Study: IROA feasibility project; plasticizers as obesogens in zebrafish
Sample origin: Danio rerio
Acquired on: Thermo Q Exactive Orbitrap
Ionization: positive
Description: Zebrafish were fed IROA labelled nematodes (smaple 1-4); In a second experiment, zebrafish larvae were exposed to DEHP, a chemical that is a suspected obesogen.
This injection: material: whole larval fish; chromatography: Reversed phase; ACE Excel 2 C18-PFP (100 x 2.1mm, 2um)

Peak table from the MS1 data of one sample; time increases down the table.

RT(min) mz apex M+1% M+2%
15.89 365.297 7.3e4 - -
15.89 411.211 3.8e4 - -
15.92 90.526 8.7e4 - -
15.93 71.085 4.4e4 - -
15.95 85.076 9.4e4 - -
15.96 90.526 8.6e4 - -
15.96 242.179 5.3e4 17 -
15.97 453.242 6.7e4 - -
15.98 242.385 4.6e4 - -
15.98 80.948 8.5e4 - -
15.99 85.076 1.5e5 - -
16.00 729.590 6.0e4 - -
16.02 85.076 1.0e5 - -
16.02 356.794 5.7e4 - -
16.04 337.235 3.0e5 22 3
16.04 332.279 2.3e5 17 -
16.04 85.076 1.4e5 - -
16.04 259.189 4.1e4 - -
16.06 90.976 1.5e5 - -
16.06 356.292 1.2e5 - -
16.07 313.273 1.5e5 26 -
16.08 256.263 2.1e5 16 -
16.09 255.231 7.3e4 20 -
16.10 389.266 8.2e4 24 -
16.11 452.240 2.0e5 - -
16.11 433.989 4.0e4 - -
16.14 127.111 2.8e5 8 -
16.14 422.291 6.6e4 22 -
16.15 427.243 5.7e4 27 -
16.17 282.279 1.3e5 20 -
16.17 90.526 8.3e4 - -
16.18 90.976 1.4e5 - -
16.20 81.045 1.2e5 - -
16.20 85.076 1.1e5 - -
16.20 88.076 1.1e5 - -
16.25 85.076 9.2e4 - -
16.28 703.572 1.2e5 - -
16.29 90.976 1.3e5 - -
16.30 88.076 1.1e5 - -
16.34 463.361 5.8e4 - -
